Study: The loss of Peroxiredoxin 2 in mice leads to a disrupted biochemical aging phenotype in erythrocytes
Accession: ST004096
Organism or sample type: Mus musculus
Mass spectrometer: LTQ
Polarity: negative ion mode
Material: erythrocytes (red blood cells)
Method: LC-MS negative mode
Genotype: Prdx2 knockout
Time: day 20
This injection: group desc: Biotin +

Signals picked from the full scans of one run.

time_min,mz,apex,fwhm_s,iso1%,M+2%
0.70,663.8,1.6e4,5,-,-
0.71,186.1,1.1e6,3,8,3
0.71,232.1,2.8e5,3,14,4
0.71,185.2,2.3e5,3,-,-
0.71,270.0,1.9e5,3,9,6
0.71,373.0,1.1e5,2,17,-
0.71,285.9,1.0e5,3,-,-
0.71,222.1,1.0e5,3,17,-
0.71,231.1,6.3e4,3,-,-
0.71,269.2,5.9e4,3,-,-
0.71,395.1,5.2e4,2,-,-
0.71,411.0,5.2e4,3,-,-
0.71,453.6,4.9e4,4,-,-
0.71,219.0,4.6e4,4,-,-
0.71,224.2,4.1e4,3,21,-
0.71,291.9,4.0e4,3,-,-
0.71,372.2,3.9e4,2,-,-
0.71,124.2,3.4e4,4,-,-
0.71,267.9,3.3e4,3,-,-
0.71,432.9,3.1e4,4,-,-
0.71,244.2,3.0e4,5,-,-
0.71,575.8,2.9e4,5,58,-
0.71,597.9,2.8e4,5,-,-
0.71,455.9,2.7e4,3,-,-
0.71,680.6,2.6e4,4,-,-
0.71,456.8,2.6e4,3,-,-
0.71,702.9,2.6e4,3,58,-
0.71,578.2,2.6e4,3,-,-
0.71,578.8,2.4e4,5,-,-
0.71,254.1,2.4e4,3,-,-
0.71,657.2,2.3e4,3,-,-
0.71,591.6,2.2e4,5,-,-
0.71,632.1,2.2e4,4,-,-
0.71,662.8,2.1e4,3,-,-
0.71,879.7,2.1e4,3,-,-
0.71,678.4,2.0e4,5,-,-
0.71,721.1,2.0e4,3,-,-
0.71,751.7,2.0e4,4,60,-
0.71,471.8,2.0e4,4,-,-
0.71,545.5,1.9e4,4,-,-
0.71,786.5,1.8e4,4,47,-
0.71,873.0,1.8e4,4,-,-
0.71,581.8,1.8e4,3,-,-
0.71,553.1,1.8e4,4,-,-
0.71,643.5,1.7e4,3,-,-
0.71,723.1,1.6e4,3,-,-
0.71,352.7,1.6e4,6,-,-
0.71,448.9,1.6e4,4,-,-
0.71,778.9,1.6e4,2,-,-
0.72,353.8,4.9e4,3,-,-
0.72,184.2,2.9e4,3,-,-
0.72,646.7,2.8e4,4,-,-
0.72,391.8,2.7e4,4,-,-
0.72,652.9,2.7e4,3,-,-
0.72,368.7,2.6e4,4,-,-
0.72,260.3,2.5e4,3,-,-
0.72,660.6,2.4e4,4,-,-
0.72,468.7,2.0e4,6,-,-
0.72,734.0,1.9e4,5,-,-
0.72,720.2,1.9e4,4,-,-
0.72,329.8,1.9e4,4,-,-
0.72,246.0,1.9e4,4,-,-
0.72,437.8,1.7e4,4,-,-
0.72,593.5,1.7e4,5,-,-
0.73,452.8,3.6e4,3,-,-
0.73,475.7,3.4e4,5,26,-
0.73,410.0,2.6e4,3,-,-
0.73,385.8,1.9e4,6,-,-
0.73,750.3,1.8e4,4,-,-
0.73,323.9,1.7e4,3,-,-
0.73,391.1,1.7e4,2,-,-
0.76,306.1,2.2e5,2,17,-
0.76,344.1,3.4e4,3,-,-
0.77,130.1,2.0e4,2,-,-
0.78,355.1,4.2e4,3,21,-
0.78,346.1,3.7e4,3,-,-
0.83,113.1,2.3e4,3,-,-
0.87,107.0,1.4e5,132,-,-
0.89,288.1,2.4e4,2,13,-
1.00,127.1,1.6e4,3,-,-
1.12,151.1,3.7e5,3,7,6
1.12,196.9,1.8e4,3,16,-
1.12,302.9,1.7e4,2,17,9
1.20,455.0,2.1e4,2,19,12
1.22,135.1,2.2e4,3,-,-
1.28,168.0,8.2e4,2,12,-
1.28,229.7,1.7e4,2,-,-
1.32,661.9,1.2e6,2,22,6
1.41,133.1,8.3e5,2,8,-
1.41,178.9,4.3e4,2,12,-
1.41,194.8,2.7e4,2,12,-
1.43,122.3,1.7e4,46,-,-
1.44,224.1,2.5e4,2,16,6
1.50,122.4,2.2e4,4,-,-
1.52,138.1,6.8e4,2,14,-
1.59,122.4,1.9e4,7,-,-
1.79,435.1,2.9e4,2,35,8
1.89,240.1,4.5e4,2,16,4
1.90,172.1,6.1e5,2,10,1
1.90,233.9,1.6e4,2,21,-
1.90,218.0,2.1e4,2,-,-
1.91,171.3,4.1e4,3,-,-
2.14,122.3,1.6e4,4,-,-
2.15,208.2,1.8e6,2,13,2
2.15,417.1,2.1e5,2,32,6
2.15,253.9,1.2e5,2,-,-
2.15,625.7,5.5e4,2,39,8
2.16,207.2,6.0e4,4,-,-
2.20,359.1,1.8e4,2,22,5
2.65,122.9,7.9e4,176,-,-
2.86,213.0,5.5e4,2,-,-
2.86,274.8,4.1e4,2,4,-
2.90,198.1,2.6e6,2,10,-
2.90,200.1,7.8e5,2,12,1
2.90,396.7,1.7e5,2,26,-
2.90,398.8,1.2e5,2,17,19
2.90,259.7,7.3e4,2,17,28
2.90,243.8,6.5e4,2,20,30
2.91,234.0,2.5e4,2,12,-
2.91,419.1,1.8e4,3,19,-
3.08,226.1,1.9e4,2,-,-
3.13,242.0,4.5e5,2,14,-
3.13,244.0,4.2e5,2,11,1
3.13,486.7,4.2e4,2,27,-
3.13,488.7,2.4e4,2,20,3
3.14,484.6,2.2e4,2,37,-
3.34,106.5,2.4e4,4,-,-
3.65,143.2,3.7e4,5,-,-
3.81,106.4,2.7e4,5,-,-
3.81,281.2,3.9e4,3,20,-
3.94,150.1,1.7e4,7,-,-
3.96,242.3,1.6e4,2,-,-
4.04,158.3,3.8e6,2,8,1
4.05,204.1,3.3e4,3,19,-
4.05,314.8,2.2e4,2,32,-
4.05,203.4,2.2e4,2,-,-
4.05,219.9,1.6e4,2,24,26
4.10,143.2,6.0e4,2,18,-
4.26,253.1,1.6e4,3,-,-
4.37,512.2,2.0e4,2,26,14
4.38,229.0,2.6e4,5,-,-
4.56,211.1,3.0e4,3,23,-
4.60,157.2,9.8e4,3,-,-
4.63,106.4,3.0e4,52,-,-
4.65,293.1,1.8e5,2,20,-
4.68,243.2,3.2e5,2,15,2
4.73,305.1,4.4e4,2,22,5
4.80,362.9,3.3e4,3,-,-
4.80,424.8,7.7e4,2,10,-
4.81,311.1,2.7e4,2,-,-
4.85,313.2,2.8e4,2,24,9
4.92,380.5,2.2e4,2,-,-
4.92,190.3,6.8e6,2,10,1
4.92,189.5,1.7e6,2,-,-
4.92,236.1,6.7e4,2,14,-
4.92,381.2,3.8e4,2,19,12
4.92,235.1,2.1e4,2,-,-
4.93,188.5,1.8e5,2,-,-
4.93,257.1,2.2e4,2,-,-
4.93,187.3,1.9e4,3,-,-
4.95,171.2,6.9e4,2,-,-
5.00,645.1,2.7e4,3,23,10
5.01,339.3,2.2e4,2,21,-
5.02,474.7,7.1e4,2,14,3
5.02,412.9,4.2e4,2,11,6
5.04,257.2,2.7e4,2,29,-
5.06,211.1,2.5e4,2,-,-
5.06,407.4,1.7e4,3,27,-
5.07,279.2,7.7e4,2,21,-
5.07,271.2,5.8e4,2,15,-
5.07,340.7,4.7e4,1,-,-
5.07,292.0,1.9e4,2,-,-
5.08,316.2,2.3e4,2,-,-
5.08,339.2,6.4e4,2,28,-
5.10,330.6,2.2e4,2,-,-
5.11,377.8,4.3e4,2,24,-
5.11,316.2,2.2e4,2,-,-
5.11,341.2,2.1e4,3,-,-
5.12,277.2,6.9e5,2,18,-
5.12,338.7,2.7e5,1,-,-
5.12,194.2,4.5e4,2,19,-
5.12,338.0,4.0e4,2,-,-
5.13,149.2,6.3e4,2,-,-
5.13,353.3,1.6e4,2,30,-
5.14,249.2,3.3e5,2,17,3
5.14,310.8,2.6e5,2,21,6
5.14,310.2,7.3e4,2,-,-
5.14,263.2,2.7e4,2,29,-
5.15,742.2,3.5e4,2,50,-
5.15,301.1,2.3e4,3,26,-
5.16,362.8,3.7e4,3,-,-
5.18,367.3,5.3e4,3,24,-
5.18,378.5,3.6e4,3,22,-
5.18,317.4,1.2e5,3,-,-
5.18,290.2,1.8e4,2,-,-
5.19,355.2,1.8e4,2,34,-
5.20,402.1,2.9e4,2,-,-
5.20,463.7,2.2e4,4,-,-
5.21,222.4,2.7e4,2,26,-
5.21,381.3,2.4e5,2,27,4
